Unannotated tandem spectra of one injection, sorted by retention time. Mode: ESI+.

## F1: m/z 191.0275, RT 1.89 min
Mz 188.075, i 17; Mz 187.012, i 5; Mz 181.033, i 6; Mz 177.038, i 6; Mz 177.011, i 15; Mz 172.996, i 6; Mz 169.101, i 6; Mz 163.022, i 16
Mz 161.033, i 5; Mz 159.000, i 7; Mz 150.972, i 21; Mz 149.027, i 9; Mz 146.977, i 7; Mz 146.063, i 20; Mz 135.000, i 9; Mz 132.961, i 43
Mz 131.005, i 6; Mz 120.084, i 8; Mz 119.022, i 6; Mz 116.989, i 48; Mz 98.978, i 100; Mz 70.067, i 14

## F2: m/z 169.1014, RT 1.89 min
Mz 169.101, i 3; Mz 163.022, i 10; Mz 161.033, i 4; Mz 161.016, i 3; Mz 159.000, i 9; Mz 150.972, i 14; Mz 149.027, i 11; Mz 146.977, i 4
Mz 146.063, i 10; Mz 135.000, i 7; Mz 132.961, i 30; Mz 131.005, i 4; Mz 120.084, i 6; Mz 119.022, i 4; Mz 116.989, i 41; Mz 112.994, i 3
Mz 98.978, i 100; Mz 86.099, i 3; Mz 73.031, i 5; Mz 70.067, i 10; Mz 69.072, i 3; Mz 57.072, i 3

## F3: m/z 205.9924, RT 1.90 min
Mz 191.976, i 37; Mz 188.075, i 23; Mz 187.012, i 7; Mz 181.033, i 7; Mz 177.038, i 7; Mz 177.011, i 13; Mz 172.997, i 10; Mz 163.022, i 18
Mz 150.972, i 31; Mz 149.027, i 14; Mz 146.977, i 10; Mz 146.063, i 36; Mz 145.001, i 7; Mz 136.079, i 8; Mz 135.000, i 10; Mz 132.961, i 61
Mz 131.005, i 10; Mz 130.985, i 7; Mz 116.989, i 50; Mz 110.074, i 7; Mz 98.978, i 100; Mz 70.067, i 23

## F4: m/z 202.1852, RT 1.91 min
Mz 191.976, i 28; Mz 188.075, i 18; Mz 181.033, i 6; Mz 177.038, i 8; Mz 177.011, i 12; Mz 172.996, i 7; Mz 169.101, i 8; Mz 163.022, i 15
Mz 150.972, i 25; Mz 149.027, i 10; Mz 149.016, i 5; Mz 146.977, i 8; Mz 146.063, i 26; Mz 135.000, i 9; Mz 132.961, i 53; Mz 131.005, i 8
Mz 130.985, i 6; Mz 119.022, i 5; Mz 116.989, i 47; Mz 110.074, i 5; Mz 98.978, i 100; Mz 70.067, i 23

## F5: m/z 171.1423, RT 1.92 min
Mz 169.101, i 4; Mz 163.022, i 13; Mz 161.033, i 5; Mz 161.016, i 3; Mz 159.000, i 10; Mz 150.972, i 17; Mz 149.027, i 10; Mz 146.977, i 5
Mz 146.063, i 11; Mz 134.999, i 8; Mz 132.961, i 32; Mz 131.005, i 4; Mz 130.985, i 3; Mz 120.084, i 6; Mz 119.022, i 5; Mz 118.068, i 3
Mz 116.989, i 45; Mz 102.971, i 3; Mz 101.011, i 3; Mz 98.978, i 100; Mz 73.031, i 4; Mz 70.067, i 9

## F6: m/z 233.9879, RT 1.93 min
Mz 226.160, i 30; Mz 225.048, i 27; Mz 211.149, i 22; Mz 209.133, i 46; Mz 205.993, i 21; Mz 195.118, i 19; Mz 191.976, i 88; Mz 188.075, i 26
Mz 172.997, i 20; Mz 150.973, i 38; Mz 149.027, i 45; Mz 146.064, i 23; Mz 136.079, i 36; Mz 132.962, i 85; Mz 116.989, i 29; Mz 110.074, i 41
Mz 98.978, i 63; Mz 86.099, i 24; Mz 84.083, i 22; Mz 73.049, i 22; Mz 70.068, i 100; Mz 57.072, i 26

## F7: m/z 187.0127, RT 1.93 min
Mz 181.033, i 4; Mz 177.038, i 4; Mz 177.011, i 8; Mz 176.989, i 4; Mz 172.996, i 5; Mz 163.022, i 14; Mz 161.016, i 4; Mz 159.000, i 4
Mz 150.972, i 17; Mz 149.027, i 7; Mz 146.977, i 6; Mz 146.063, i 15; Mz 135.000, i 7; Mz 132.961, i 36; Mz 131.005, i 5; Mz 120.084, i 8
Mz 119.022, i 5; Mz 116.989, i 46; Mz 98.978, i 100; Mz 73.031, i 4; Mz 70.067, i 14; Mz 57.072, i 4

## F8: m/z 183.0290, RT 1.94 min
Mz 181.033, i 4; Mz 177.038, i 4; Mz 177.011, i 11; Mz 172.996, i 5; Mz 169.101, i 4; Mz 163.022, i 14; Mz 161.033, i 5; Mz 159.000, i 7
Mz 150.972, i 19; Mz 149.027, i 8; Mz 146.977, i 5; Mz 146.063, i 14; Mz 135.000, i 8; Mz 132.961, i 39; Mz 131.005, i 5; Mz 130.985, i 4
Mz 120.084, i 10; Mz 119.022, i 6; Mz 116.989, i 53; Mz 98.978, i 100; Mz 73.031, i 4; Mz 70.067, i 12

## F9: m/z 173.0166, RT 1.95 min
Mz 169.101, i 4; Mz 163.022, i 13; Mz 161.033, i 5; Mz 161.016, i 4; Mz 159.000, i 10; Mz 150.972, i 17; Mz 149.027, i 12; Mz 146.977, i 5
Mz 146.063, i 12; Mz 145.001, i 3; Mz 144.084, i 3; Mz 134.999, i 7; Mz 132.961, i 34; Mz 131.004, i 4; Mz 120.084, i 8; Mz 119.022, i 5
Mz 118.068, i 3; Mz 116.989, i 46; Mz 112.994, i 3; Mz 98.978, i 100; Mz 73.031, i 3; Mz 70.067, i 8

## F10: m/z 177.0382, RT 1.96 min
Mz 177.038, i 4; Mz 173.965, i 3; Mz 172.996, i 5; Mz 169.101, i 4; Mz 163.022, i 12; Mz 161.033, i 5; Mz 161.016, i 4; Mz 159.000, i 9
Mz 150.972, i 18; Mz 149.027, i 11; Mz 146.977, i 5; Mz 146.063, i 13; Mz 135.000, i 8; Mz 132.961, i 30; Mz 131.005, i 4; Mz 120.084, i 7
Mz 119.022, i 5; Mz 116.989, i 45; Mz 98.978, i 100; Mz 73.031, i 4; Mz 70.067, i 10; Mz 57.072, i 3

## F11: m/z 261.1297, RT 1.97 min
Mz 261.130, i 45; Mz 254.167, i 23; Mz 251.156, i 25; Mz 239.101, i 16; Mz 235.125, i 67; Mz 226.160, i 33; Mz 225.048, i 22; Mz 209.134, i 57
Mz 195.118, i 19; Mz 191.976, i 35; Mz 149.027, i 29; Mz 136.079, i 44; Mz 132.962, i 25; Mz 125.074, i 20; Mz 120.084, i 16; Mz 110.074, i 61
Mz 91.060, i 20; Mz 86.099, i 16; Mz 84.083, i 28; Mz 73.049, i 27; Mz 70.068, i 100; Mz 57.072, i 19

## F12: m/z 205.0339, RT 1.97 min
Mz 191.976, i 31; Mz 188.075, i 20; Mz 181.033, i 6; Mz 177.038, i 8; Mz 177.011, i 12; Mz 176.988, i 6; Mz 172.996, i 8; Mz 163.022, i 17
Mz 150.972, i 28; Mz 149.027, i 10; Mz 146.977, i 8; Mz 146.063, i 31; Mz 145.001, i 6; Mz 136.079, i 6; Mz 135.000, i 10; Mz 132.961, i 53
Mz 131.005, i 8; Mz 130.985, i 6; Mz 119.022, i 6; Mz 116.989, i 47; Mz 98.978, i 100; Mz 70.067, i 21

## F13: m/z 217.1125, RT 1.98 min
Mz 211.149, i 15; Mz 209.133, i 29; Mz 191.976, i 67; Mz 188.075, i 42; Mz 177.011, i 18; Mz 172.997, i 15; Mz 163.022, i 28; Mz 150.972, i 50
Mz 149.027, i 26; Mz 149.016, i 14; Mz 146.977, i 18; Mz 146.064, i 77; Mz 144.084, i 16; Mz 136.079, i 16; Mz 132.962, i 92; Mz 131.005, i 18
Mz 118.068, i 16; Mz 116.989, i 46; Mz 110.074, i 16; Mz 98.978, i 100; Mz 86.099, i 13; Mz 70.067, i 50

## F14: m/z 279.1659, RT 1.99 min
Mz 261.130, i 44; Mz 254.167, i 21; Mz 251.156, i 22; Mz 245.134, i 11; Mz 240.048, i 19; Mz 239.101, i 11; Mz 235.125, i 24; Mz 195.118, i 20
Mz 149.027, i 25; Mz 136.079, i 49; Mz 120.084, i 17; Mz 115.090, i 11; Mz 110.074, i 56; Mz 107.052, i 18; Mz 103.078, i 12; Mz 98.063, i 13
Mz 91.060, i 25; Mz 86.099, i 14; Mz 84.083, i 22; Mz 73.049, i 32; Mz 70.068, i 100; Mz 57.072, i 19

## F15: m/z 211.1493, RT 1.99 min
Mz 209.133, i 13; Mz 191.976, i 37; Mz 188.075, i 25; Mz 181.033, i 8; Mz 177.038, i 10; Mz 177.011, i 13; Mz 172.997, i 8; Mz 163.022, i 19
Mz 150.972, i 32; Mz 149.027, i 14; Mz 146.977, i 11; Mz 146.063, i 41; Mz 145.001, i 8; Mz 144.084, i 8; Mz 135.000, i 11; Mz 132.961, i 62
Mz 131.005, i 10; Mz 118.068, i 8; Mz 116.989, i 49; Mz 110.074, i 8; Mz 98.978, i 100; Mz 70.067, i 23

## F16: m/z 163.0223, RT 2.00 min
Mz 163.022, i 8; Mz 161.033, i 4; Mz 161.016, i 3; Mz 159.000, i 10; Mz 150.972, i 8; Mz 149.027, i 7; Mz 146.977, i 3; Mz 146.063, i 7
Mz 135.000, i 4; Mz 132.961, i 24; Mz 131.005, i 3; Mz 120.084, i 6; Mz 119.022, i 3; Mz 116.989, i 33; Mz 112.994, i 2; Mz 102.971, i 2
Mz 101.011, i 3; Mz 98.978, i 100; Mz 73.031, i 2; Mz 70.067, i 6; Mz 69.072, i 2; Mz 56.967, i 2

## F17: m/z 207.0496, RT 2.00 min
Mz 191.976, i 36; Mz 188.075, i 21; Mz 187.012, i 6; Mz 181.033, i 7; Mz 177.038, i 9; Mz 177.011, i 11; Mz 172.997, i 9; Mz 163.022, i 18
Mz 150.972, i 30; Mz 149.027, i 12; Mz 146.977, i 9; Mz 146.063, i 31; Mz 145.001, i 6; Mz 135.000, i 10; Mz 132.961, i 57; Mz 131.005, i 7
Mz 130.985, i 6; Mz 119.022, i 6; Mz 116.989, i 49; Mz 110.074, i 6; Mz 98.978, i 100; Mz 70.067, i 21

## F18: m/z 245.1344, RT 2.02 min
Mz 240.048, i 20; Mz 239.101, i 17; Mz 235.125, i 62; Mz 226.160, i 40; Mz 225.048, i 24; Mz 211.149, i 22; Mz 209.134, i 67; Mz 195.118, i 17
Mz 191.976, i 66; Mz 150.973, i 31; Mz 149.027, i 37; Mz 146.064, i 18; Mz 136.079, i 36; Mz 132.962, i 61; Mz 125.074, i 18; Mz 110.074, i 44
Mz 98.978, i 26; Mz 86.099, i 20; Mz 84.083, i 23; Mz 73.049, i 21; Mz 70.068, i 100; Mz 57.072, i 20

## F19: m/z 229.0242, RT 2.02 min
Mz 226.160, i 26; Mz 225.048, i 14; Mz 211.149, i 16; Mz 209.133, i 40; Mz 195.118, i 14; Mz 191.976, i 62; Mz 188.075, i 20; Mz 172.997, i 15
Mz 163.022, i 14; Mz 150.973, i 51; Mz 149.027, i 25; Mz 146.064, i 18; Mz 136.079, i 19; Mz 132.962, i 100; Mz 131.005, i 14; Mz 116.989, i 32
Mz 110.074, i 22; Mz 98.978, i 68; Mz 86.099, i 17; Mz 73.049, i 14; Mz 70.068, i 62; Mz 57.072, i 14

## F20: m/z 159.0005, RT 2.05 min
Mz 159.000, i 12; Mz 150.972, i 9; Mz 149.027, i 8; Mz 146.977, i 3; Mz 146.063, i 7; Mz 140.964, i 2; Mz 135.000, i 5; Mz 132.961, i 24
Mz 131.005, i 4; Mz 120.084, i 7; Mz 119.022, i 4; Mz 116.989, i 38; Mz 112.994, i 2; Mz 102.971, i 2; Mz 101.011, i 3; Mz 99.981, i 2
Mz 98.978, i 100; Mz 73.031, i 2; Mz 70.067, i 6; Mz 69.072, i 2; Mz 57.072, i 2; Mz 56.967, i 2

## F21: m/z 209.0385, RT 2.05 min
Mz 191.976, i 38; Mz 188.075, i 27; Mz 181.033, i 8; Mz 177.038, i 9; Mz 177.011, i 12; Mz 172.996, i 11; Mz 163.022, i 19; Mz 150.972, i 33
Mz 149.027, i 13; Mz 146.977, i 11; Mz 146.063, i 43; Mz 144.084, i 8; Mz 136.079, i 7; Mz 135.000, i 10; Mz 132.961, i 64; Mz 131.005, i 9
Mz 130.985, i 9; Mz 118.068, i 8; Mz 116.989, i 47; Mz 110.074, i 7; Mz 98.978, i 100; Mz 70.067, i 24

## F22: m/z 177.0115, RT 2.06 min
Mz 177.011, i 12; Mz 172.996, i 4; Mz 169.101, i 4; Mz 163.022, i 12; Mz 161.033, i 4; Mz 161.016, i 3; Mz 159.000, i 7; Mz 150.972, i 17
Mz 149.027, i 11; Mz 146.977, i 5; Mz 146.063, i 13; Mz 145.001, i 3; Mz 135.000, i 7; Mz 132.961, i 32; Mz 131.005, i 5; Mz 130.985, i 3
Mz 120.084, i 8; Mz 119.022, i 5; Mz 116.989, i 42; Mz 98.978, i 100; Mz 73.031, i 3; Mz 70.067, i 9

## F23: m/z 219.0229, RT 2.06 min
Mz 211.149, i 15; Mz 209.133, i 34; Mz 191.976, i 71; Mz 188.075, i 47; Mz 177.011, i 19; Mz 172.997, i 16; Mz 163.022, i 21; Mz 150.972, i 54
Mz 149.027, i 25; Mz 146.977, i 20; Mz 146.064, i 87; Mz 144.084, i 17; Mz 136.079, i 17; Mz 132.961, i 100; Mz 131.005, i 16; Mz 118.068, i 21
Mz 116.989, i 39; Mz 110.074, i 18; Mz 98.978, i 85; Mz 86.099, i 15; Mz 70.067, i 57; Mz 57.072, i 14

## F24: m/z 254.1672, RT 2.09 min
Mz 254.167, i 21; Mz 251.156, i 22; Mz 240.048, i 19; Mz 239.101, i 15; Mz 235.125, i 49; Mz 226.160, i 37; Mz 225.071, i 15; Mz 225.048, i 22
Mz 209.134, i 56; Mz 195.118, i 16; Mz 191.976, i 33; Mz 149.027, i 30; Mz 136.079, i 45; Mz 132.962, i 24; Mz 125.074, i 18; Mz 110.074, i 47
Mz 91.060, i 23; Mz 86.099, i 17; Mz 84.083, i 25; Mz 73.049, i 35; Mz 70.068, i 100; Mz 57.072, i 21

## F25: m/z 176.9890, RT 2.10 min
Mz 176.988, i 3; Mz 173.965, i 3; Mz 172.996, i 5; Mz 169.101, i 5; Mz 163.022, i 12; Mz 161.033, i 5; Mz 159.000, i 9; Mz 150.972, i 18
Mz 149.027, i 11; Mz 146.977, i 5; Mz 146.063, i 14; Mz 145.001, i 3; Mz 134.999, i 10; Mz 132.961, i 34; Mz 131.005, i 5; Mz 130.985, i 3
Mz 120.084, i 10; Mz 119.022, i 5; Mz 116.989, i 48; Mz 98.978, i 100; Mz 73.031, i 3; Mz 70.067, i 9

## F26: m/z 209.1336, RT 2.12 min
Mz 209.133, i 19; Mz 191.976, i 34; Mz 188.075, i 24; Mz 181.033, i 8; Mz 177.038, i 9; Mz 177.011, i 13; Mz 172.997, i 9; Mz 163.022, i 20
Mz 150.972, i 33; Mz 149.027, i 13; Mz 146.977, i 12; Mz 146.063, i 42; Mz 144.084, i 9; Mz 136.079, i 7; Mz 135.000, i 10; Mz 132.961, i 62
Mz 131.005, i 9; Mz 130.985, i 7; Mz 118.068, i 8; Mz 116.989, i 47; Mz 98.978, i 100; Mz 70.067, i 25

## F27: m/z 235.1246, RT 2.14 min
Mz 235.124, i 55; Mz 226.160, i 59; Mz 225.048, i 25; Mz 211.149, i 24; Mz 209.133, i 97; Mz 205.993, i 19; Mz 195.117, i 21; Mz 191.976, i 89
Mz 188.075, i 33; Mz 150.972, i 39; Mz 149.027, i 44; Mz 146.064, i 30; Mz 136.079, i 38; Mz 132.962, i 80; Mz 125.074, i 23; Mz 110.074, i 42
Mz 98.978, i 48; Mz 86.099, i 26; Mz 84.083, i 26; Mz 73.049, i 21; Mz 70.067, i 100; Mz 57.072, i 23

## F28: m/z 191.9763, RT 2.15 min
Mz 191.976, i 23; Mz 188.075, i 15; Mz 181.033, i 6; Mz 177.038, i 6; Mz 177.011, i 14; Mz 172.996, i 6; Mz 169.101, i 6; Mz 163.022, i 16
Mz 161.033, i 5; Mz 159.000, i 6; Mz 150.972, i 20; Mz 149.027, i 8; Mz 146.977, i 7; Mz 146.063, i 20; Mz 135.000, i 9; Mz 132.961, i 43
Mz 131.005, i 6; Mz 120.084, i 12; Mz 119.022, i 6; Mz 116.989, i 48; Mz 98.978, i 100; Mz 70.067, i 16

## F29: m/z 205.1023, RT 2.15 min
Mz 191.976, i 28; Mz 188.075, i 20; Mz 181.033, i 6; Mz 177.038, i 8; Mz 177.011, i 12; Mz 176.989, i 6; Mz 172.996, i 8; Mz 163.022, i 15
Mz 150.972, i 25; Mz 149.027, i 11; Mz 146.977, i 8; Mz 146.063, i 31; Mz 144.084, i 6; Mz 136.079, i 6; Mz 135.000, i 10; Mz 132.961, i 55
Mz 131.005, i 9; Mz 130.985, i 7; Mz 119.022, i 6; Mz 116.989, i 48; Mz 98.978, i 100; Mz 70.067, i 21

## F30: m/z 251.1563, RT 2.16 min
Mz 251.156, i 24; Mz 239.101, i 16; Mz 235.125, i 36; Mz 226.160, i 53; Mz 225.048, i 21; Mz 209.134, i 87; Mz 195.118, i 15; Mz 191.976, i 37
Mz 150.973, i 16; Mz 149.027, i 33; Mz 136.079, i 37; Mz 132.962, i 34; Mz 125.074, i 23; Mz 110.074, i 42; Mz 103.078, i 14; Mz 98.978, i 14
Mz 91.060, i 22; Mz 86.099, i 18; Mz 84.083, i 27; Mz 73.049, i 29; Mz 70.068, i 100; Mz 57.072, i 22

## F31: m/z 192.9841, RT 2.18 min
Mz 188.075, i 13; Mz 181.033, i 4; Mz 177.038, i 5; Mz 177.011, i 11; Mz 172.997, i 5; Mz 163.022, i 13; Mz 161.033, i 4; Mz 159.000, i 5
Mz 150.972, i 18; Mz 149.027, i 8; Mz 146.977, i 6; Mz 146.063, i 19; Mz 135.000, i 8; Mz 132.961, i 39; Mz 131.005, i 6; Mz 130.985, i 4
Mz 120.084, i 13; Mz 119.022, i 7; Mz 116.989, i 47; Mz 98.978, i 100; Mz 70.067, i 16; Mz 57.072, i 4

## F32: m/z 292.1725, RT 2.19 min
Mz 285.016, i 27; Mz 261.130, i 48; Mz 254.167, i 30; Mz 251.156, i 19; Mz 240.048, i 11; Mz 195.118, i 30; Mz 156.081, i 12; Mz 149.027, i 30
Mz 136.079, i 61; Mz 115.090, i 11; Mz 110.074, i 56; Mz 107.052, i 24; Mz 103.078, i 18; Mz 98.987, i 11; Mz 98.063, i 15; Mz 91.060, i 29
Mz 86.099, i 13; Mz 84.083, i 23; Mz 73.049, i 36; Mz 71.088, i 11; Mz 70.068, i 100; Mz 57.072, i 17

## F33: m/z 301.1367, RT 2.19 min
Mz 301.137, i 13; Mz 299.069, i 27; Mz 285.017, i 36; Mz 275.146, i 11; Mz 261.130, i 34; Mz 240.048, i 17; Mz 195.118, i 16; Mz 149.027, i 27
Mz 136.079, i 56; Mz 115.090, i 13; Mz 110.074, i 38; Mz 107.052, i 23; Mz 104.995, i 15; Mz 103.078, i 17; Mz 98.987, i 13; Mz 98.063, i 15
Mz 91.060, i 39; Mz 84.083, i 23; Mz 73.049, i 38; Mz 71.088, i 12; Mz 70.068, i 100; Mz 57.072, i 19

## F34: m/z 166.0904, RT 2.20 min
Mz 163.022, i 12; Mz 161.033, i 5; Mz 161.016, i 4; Mz 159.000, i 12; Mz 150.972, i 13; Mz 149.027, i 10; Mz 146.977, i 4; Mz 146.063, i 11
Mz 145.001, i 3; Mz 134.999, i 6; Mz 132.961, i 31; Mz 131.004, i 4; Mz 121.010, i 2; Mz 120.084, i 11; Mz 119.022, i 5; Mz 116.989, i 43
Mz 112.994, i 2; Mz 102.971, i 3; Mz 101.011, i 3; Mz 98.978, i 100; Mz 73.031, i 3; Mz 70.067, i 7

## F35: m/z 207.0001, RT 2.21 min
Mz 191.976, i 33; Mz 188.075, i 23; Mz 187.012, i 7; Mz 181.033, i 7; Mz 177.038, i 9; Mz 177.011, i 12; Mz 172.996, i 8; Mz 163.022, i 17
Mz 150.972, i 30; Mz 149.027, i 12; Mz 146.977, i 9; Mz 146.063, i 33; Mz 145.001, i 7; Mz 136.079, i 7; Mz 135.000, i 11; Mz 132.961, i 56
Mz 131.005, i 9; Mz 130.985, i 6; Mz 116.989, i 50; Mz 110.074, i 6; Mz 98.978, i 100; Mz 70.067, i 22

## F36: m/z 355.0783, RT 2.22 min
Mz 355.078, i 62; Mz 299.069, i 27; Mz 287.013, i 11; Mz 286.017, i 16; Mz 285.016, i 70; Mz 239.101, i 9; Mz 225.048, i 8; Mz 167.060, i 14
Mz 149.049, i 9; Mz 149.027, i 21; Mz 129.106, i 13; Mz 115.090, i 10; Mz 110.074, i 17; Mz 103.078, i 18; Mz 98.987, i 16; Mz 91.060, i 100
Mz 86.099, i 8; Mz 84.083, i 12; Mz 73.049, i 85; Mz 71.088, i 10; Mz 70.068, i 35; Mz 57.072, i 9

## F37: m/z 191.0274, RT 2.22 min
Mz 188.075, i 14; Mz 181.033, i 4; Mz 177.038, i 5; Mz 177.011, i 11; Mz 172.996, i 5; Mz 169.101, i 5; Mz 163.022, i 12; Mz 161.033, i 4
Mz 159.000, i 6; Mz 150.972, i 17; Mz 149.027, i 7; Mz 146.977, i 6; Mz 146.063, i 18; Mz 135.000, i 8; Mz 132.961, i 37; Mz 131.005, i 5
Mz 120.084, i 12; Mz 119.022, i 6; Mz 116.989, i 45; Mz 98.978, i 100; Mz 73.031, i 4; Mz 70.067, i 16

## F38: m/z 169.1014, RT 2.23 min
Mz 169.101, i 3; Mz 163.022, i 11; Mz 161.033, i 4; Mz 161.016, i 4; Mz 159.000, i 10; Mz 150.972, i 14; Mz 149.027, i 10; Mz 146.977, i 4
Mz 146.063, i 12; Mz 144.084, i 3; Mz 134.999, i 6; Mz 132.961, i 31; Mz 131.005, i 5; Mz 120.084, i 11; Mz 119.022, i 4; Mz 116.989, i 41
Mz 112.994, i 3; Mz 102.971, i 3; Mz 101.011, i 3; Mz 98.978, i 100; Mz 73.031, i 3; Mz 70.067, i 8

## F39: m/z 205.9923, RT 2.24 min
Mz 191.976, i 36; Mz 188.075, i 26; Mz 177.038, i 8; Mz 177.011, i 14; Mz 172.996, i 9; Mz 163.022, i 18; Mz 150.972, i 30; Mz 149.027, i 13
Mz 146.977, i 11; Mz 146.063, i 40; Mz 144.084, i 8; Mz 136.079, i 8; Mz 135.000, i 10; Mz 132.961, i 62; Mz 131.005, i 10; Mz 130.985, i 8
Mz 118.068, i 8; Mz 116.989, i 50; Mz 110.074, i 9; Mz 98.978, i 100; Mz 84.083, i 7; Mz 70.067, i 26

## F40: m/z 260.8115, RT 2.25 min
Mz 254.167, i 22; Mz 251.156, i 23; Mz 239.101, i 12; Mz 235.124, i 31; Mz 226.160, i 58; Mz 225.048, i 19; Mz 209.134, i 100; Mz 195.118, i 15
Mz 191.976, i 20; Mz 156.081, i 11; Mz 149.027, i 23; Mz 136.079, i 30; Mz 132.962, i 17; Mz 125.074, i 24; Mz 110.074, i 47; Mz 107.052, i 10
Mz 91.060, i 16; Mz 86.099, i 11; Mz 84.083, i 29; Mz 73.049, i 24; Mz 70.068, i 82; Mz 57.072, i 16

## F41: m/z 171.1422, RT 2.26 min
Mz 169.101, i 3; Mz 163.022, i 9; Mz 161.033, i 4; Mz 161.016, i 4; Mz 159.000, i 7; Mz 150.972, i 13; Mz 149.027, i 9; Mz 146.977, i 4
Mz 146.063, i 10; Mz 135.000, i 6; Mz 132.961, i 27; Mz 131.005, i 4; Mz 120.084, i 9; Mz 119.022, i 4; Mz 116.989, i 38; Mz 112.994, i 3
Mz 101.011, i 3; Mz 98.978, i 100; Mz 73.031, i 3; Mz 70.067, i 9; Mz 69.072, i 2; Mz 57.072, i 3

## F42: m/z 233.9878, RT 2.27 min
Mz 226.160, i 67; Mz 225.048, i 15; Mz 211.149, i 15; Mz 209.133, i 100; Mz 195.117, i 15; Mz 191.976, i 55; Mz 188.075, i 18; Mz 172.997, i 13
Mz 150.972, i 25; Mz 149.027, i 29; Mz 146.064, i 17; Mz 136.079, i 26; Mz 132.962, i 54; Mz 125.074, i 20; Mz 116.989, i 18; Mz 110.074, i 37
Mz 98.978, i 42; Mz 86.099, i 18; Mz 84.083, i 26; Mz 73.049, i 15; Mz 70.067, i 81; Mz 57.072, i 17

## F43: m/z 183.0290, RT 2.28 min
Mz 181.033, i 3; Mz 177.038, i 3; Mz 177.011, i 9; Mz 172.996, i 4; Mz 169.101, i 3; Mz 163.022, i 11; Mz 161.033, i 4; Mz 159.000, i 5
Mz 150.972, i 15; Mz 149.027, i 7; Mz 146.977, i 4; Mz 146.063, i 14; Mz 135.000, i 7; Mz 132.961, i 33; Mz 131.005, i 4; Mz 120.084, i 12
Mz 119.022, i 5; Mz 116.989, i 43; Mz 110.074, i 3; Mz 98.978, i 100; Mz 70.067, i 13; Mz 57.072, i 3

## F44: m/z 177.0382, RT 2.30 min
Mz 177.038, i 4; Mz 172.996, i 4; Mz 169.101, i 4; Mz 163.022, i 12; Mz 161.033, i 5; Mz 161.016, i 4; Mz 159.000, i 8; Mz 150.972, i 17
Mz 149.027, i 10; Mz 146.977, i 5; Mz 146.063, i 14; Mz 134.999, i 6; Mz 132.961, i 33; Mz 131.005, i 4; Mz 121.010, i 3; Mz 120.084, i 10
Mz 119.022, i 5; Mz 116.989, i 45; Mz 112.994, i 3; Mz 110.074, i 3; Mz 98.978, i 100; Mz 70.067, i 10

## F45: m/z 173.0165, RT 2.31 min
Mz 169.101, i 3; Mz 163.022, i 12; Mz 161.033, i 4; Mz 161.016, i 4; Mz 159.000, i 8; Mz 150.972, i 16; Mz 149.027, i 10; Mz 146.977, i 5
Mz 146.063, i 13; Mz 144.084, i 3; Mz 134.999, i 8; Mz 132.961, i 31; Mz 131.005, i 4; Mz 130.985, i 2; Mz 120.084, i 11; Mz 119.022, i 5
Mz 116.989, i 44; Mz 112.994, i 3; Mz 110.074, i 3; Mz 101.011, i 3; Mz 98.978, i 100; Mz 70.067, i 10

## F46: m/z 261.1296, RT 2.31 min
Mz 261.129, i 39; Mz 254.167, i 28; Mz 251.156, i 33; Mz 235.125, i 38; Mz 226.160, i 60; Mz 225.048, i 16; Mz 209.134, i 100; Mz 195.118, i 20
Mz 191.976, i 27; Mz 156.081, i 13; Mz 149.027, i 23; Mz 136.079, i 37; Mz 132.962, i 20; Mz 125.074, i 24; Mz 110.074, i 65; Mz 107.052, i 13
Mz 91.060, i 17; Mz 86.099, i 16; Mz 84.083, i 37; Mz 73.049, i 21; Mz 70.068, i 96; Mz 57.072, i 16

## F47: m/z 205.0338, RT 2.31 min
Mz 191.976, i 30; Mz 188.075, i 23; Mz 181.033, i 6; Mz 177.038, i 8; Mz 177.011, i 11; Mz 172.997, i 8; Mz 163.022, i 16; Mz 150.972, i 28
Mz 149.027, i 10; Mz 146.977, i 9; Mz 146.063, i 35; Mz 144.084, i 7; Mz 136.079, i 7; Mz 135.000, i 10; Mz 132.961, i 54; Mz 131.005, i 8
Mz 118.068, i 6; Mz 116.989, i 45; Mz 110.074, i 10; Mz 98.978, i 100; Mz 84.083, i 6; Mz 70.067, i 26

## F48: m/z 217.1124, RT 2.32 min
Mz 211.149, i 14; Mz 209.133, i 58; Mz 191.976, i 70; Mz 188.075, i 56; Mz 177.011, i 15; Mz 172.997, i 15; Mz 163.022, i 28; Mz 150.972, i 49
Mz 149.027, i 25; Mz 146.977, i 22; Mz 146.063, i 100; Mz 144.084, i 19; Mz 136.079, i 19; Mz 132.961, i 99; Mz 131.005, i 17; Mz 118.068, i 22
Mz 116.989, i 44; Mz 110.074, i 30; Mz 98.978, i 95; Mz 86.099, i 16; Mz 84.083, i 17; Mz 70.067, i 65

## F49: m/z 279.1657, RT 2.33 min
Mz 275.146, i 17; Mz 261.130, i 37; Mz 254.167, i 30; Mz 251.156, i 33; Mz 240.048, i 13; Mz 235.125, i 18; Mz 195.118, i 24; Mz 166.065, i 10
Mz 156.081, i 14; Mz 149.027, i 19; Mz 136.079, i 47; Mz 129.106, i 14; Mz 120.084, i 14; Mz 110.074, i 74; Mz 107.052, i 16; Mz 98.063, i 11
Mz 91.060, i 18; Mz 86.099, i 15; Mz 84.083, i 31; Mz 73.049, i 25; Mz 70.068, i 100; Mz 57.072, i 14

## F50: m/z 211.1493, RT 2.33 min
Mz 209.133, i 22; Mz 191.976, i 36; Mz 188.075, i 29; Mz 177.038, i 10; Mz 177.011, i 12; Mz 172.997, i 8; Mz 163.022, i 19; Mz 150.972, i 32
Mz 149.027, i 12; Mz 146.977, i 9; Mz 146.063, i 45; Mz 145.001, i 8; Mz 144.084, i 8; Mz 136.079, i 8; Mz 135.000, i 11; Mz 132.961, i 59
Mz 131.005, i 8; Mz 118.068, i 9; Mz 116.989, i 48; Mz 110.074, i 12; Mz 98.978, i 100; Mz 70.067, i 29

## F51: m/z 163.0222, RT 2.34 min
Mz 163.022, i 8; Mz 161.033, i 3; Mz 161.016, i 3; Mz 159.000, i 9; Mz 150.972, i 8; Mz 149.027, i 6; Mz 146.977, i 3; Mz 146.063, i 8
Mz 135.000, i 5; Mz 132.961, i 24; Mz 131.005, i 3; Mz 120.084, i 9; Mz 119.022, i 4; Mz 116.989, i 39; Mz 112.994, i 3; Mz 102.971, i 2
Mz 101.011, i 3; Mz 99.981, i 2; Mz 98.978, i 100; Mz 73.031, i 2; Mz 70.067, i 7; Mz 56.967, i 2

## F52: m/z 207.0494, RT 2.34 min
Mz 191.976, i 31; Mz 188.075, i 22; Mz 187.012, i 7; Mz 181.033, i 7; Mz 177.038, i 8; Mz 177.011, i 13; Mz 172.996, i 7; Mz 163.022, i 17
Mz 150.972, i 27; Mz 149.027, i 12; Mz 146.977, i 8; Mz 146.063, i 35; Mz 145.001, i 7; Mz 144.084, i 7; Mz 136.079, i 7; Mz 135.000, i 10
Mz 132.961, i 52; Mz 118.068, i 7; Mz 116.989, i 47; Mz 110.074, i 10; Mz 98.978, i 100; Mz 70.067, i 27

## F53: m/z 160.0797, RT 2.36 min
Mz 160.079, i 2; Mz 150.972, i 9; Mz 149.027, i 7; Mz 146.977, i 3; Mz 146.063, i 9; Mz 145.001, i 2; Mz 144.084, i 2; Mz 134.999, i 5
Mz 132.961, i 24; Mz 131.004, i 3; Mz 120.084, i 8; Mz 119.022, i 4; Mz 116.989, i 35; Mz 112.994, i 2; Mz 102.971, i 2; Mz 101.011, i 3
Mz 99.981, i 2; Mz 98.978, i 100; Mz 73.031, i 2; Mz 70.067, i 6; Mz 69.072, i 2; Mz 56.967, i 2

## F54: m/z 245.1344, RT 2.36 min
Mz 240.048, i 13; Mz 235.124, i 35; Mz 226.160, i 22; Mz 225.048, i 16; Mz 211.149, i 16; Mz 209.133, i 37; Mz 195.118, i 20; Mz 191.976, i 48
Mz 188.075, i 14; Mz 150.973, i 24; Mz 149.027, i 24; Mz 146.064, i 16; Mz 136.079, i 33; Mz 132.962, i 46; Mz 110.074, i 59; Mz 104.995, i 14
Mz 98.978, i 22; Mz 86.099, i 22; Mz 84.083, i 28; Mz 73.049, i 15; Mz 70.068, i 100; Mz 57.072, i 17

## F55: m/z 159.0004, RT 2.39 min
Mz 159.000, i 12; Mz 150.972, i 8; Mz 149.027, i 7; Mz 146.977, i 3; Mz 146.063, i 8; Mz 145.001, i 2; Mz 144.084, i 2; Mz 134.999, i 4
Mz 132.961, i 23; Mz 131.004, i 3; Mz 120.084, i 8; Mz 119.022, i 4; Mz 116.989, i 35; Mz 112.994, i 2; Mz 102.971, i 2; Mz 101.011, i 3
Mz 99.981, i 2; Mz 98.978, i 100; Mz 73.031, i 2; Mz 70.067, i 6; Mz 69.072, i 2; Mz 56.967, i 2

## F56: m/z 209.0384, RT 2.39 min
Mz 191.976, i 36; Mz 188.075, i 30; Mz 177.038, i 8; Mz 177.011, i 13; Mz 172.996, i 10; Mz 163.022, i 19; Mz 150.972, i 32; Mz 149.027, i 12
Mz 146.977, i 10; Mz 146.063, i 52; Mz 145.001, i 8; Mz 144.084, i 10; Mz 136.079, i 9; Mz 135.000, i 10; Mz 132.961, i 63; Mz 130.985, i 9
Mz 118.068, i 10; Mz 116.989, i 49; Mz 110.074, i 12; Mz 98.978, i 100; Mz 86.099, i 8; Mz 70.067, i 30

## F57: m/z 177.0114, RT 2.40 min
Mz 177.011, i 14; Mz 172.996, i 4; Mz 169.101, i 5; Mz 163.022, i 11; Mz 161.033, i 4; Mz 161.015, i 3; Mz 159.000, i 9; Mz 150.972, i 17
Mz 149.027, i 10; Mz 146.977, i 4; Mz 146.063, i 15; Mz 145.001, i 3; Mz 144.084, i 3; Mz 134.999, i 8; Mz 132.961, i 30; Mz 131.004, i 3
Mz 120.084, i 11; Mz 119.022, i 5; Mz 116.989, i 48; Mz 110.074, i 3; Mz 98.978, i 100; Mz 70.067, i 11

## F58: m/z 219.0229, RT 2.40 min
Mz 211.149, i 15; Mz 195.117, i 17; Mz 191.976, i 65; Mz 188.075, i 56; Mz 177.011, i 16; Mz 172.996, i 13; Mz 163.022, i 18; Mz 150.972, i 47
Mz 149.027, i 21; Mz 146.977, i 19; Mz 146.063, i 100; Mz 144.084, i 20; Mz 136.079, i 19; Mz 132.961, i 94; Mz 131.005, i 15; Mz 118.068, i 23
Mz 116.989, i 39; Mz 110.074, i 30; Mz 98.978, i 83; Mz 86.099, i 17; Mz 84.083, i 14; Mz 70.067, i 66

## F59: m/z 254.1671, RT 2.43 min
Mz 254.167, i 57; Mz 251.156, i 55; Mz 240.048, i 22; Mz 235.124, i 39; Mz 225.071, i 13; Mz 225.048, i 18; Mz 207.060, i 13; Mz 195.118, i 31
Mz 194.134, i 17; Mz 191.976, i 33; Mz 166.065, i 12; Mz 156.081, i 15; Mz 149.027, i 25; Mz 136.079, i 43; Mz 132.962, i 23; Mz 110.074, i 68
Mz 91.060, i 16; Mz 86.099, i 18; Mz 84.083, i 26; Mz 73.049, i 21; Mz 70.068, i 100; Mz 57.072, i 16

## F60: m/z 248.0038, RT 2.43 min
Mz 240.048, i 14; Mz 235.124, i 32; Mz 225.048, i 16; Mz 211.149, i 14; Mz 195.117, i 25; Mz 194.133, i 13; Mz 191.976, i 41; Mz 166.065, i 12
Mz 156.081, i 12; Mz 150.972, i 17; Mz 149.027, i 24; Mz 136.079, i 37; Mz 132.962, i 39; Mz 110.074, i 63; Mz 107.052, i 11; Mz 98.978, i 19
Mz 91.060, i 14; Mz 86.099, i 22; Mz 84.083, i 24; Mz 73.049, i 21; Mz 70.067, i 100; Mz 57.072, i 16

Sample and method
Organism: Buttiauxella noackiae
Mass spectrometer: Q Exactive
Preparation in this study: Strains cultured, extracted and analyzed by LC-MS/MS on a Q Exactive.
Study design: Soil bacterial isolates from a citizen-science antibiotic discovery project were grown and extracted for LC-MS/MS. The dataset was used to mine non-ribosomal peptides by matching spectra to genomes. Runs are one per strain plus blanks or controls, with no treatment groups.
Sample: strain: NSW 11
Study: Tiny Earth JGI strains Batch 1
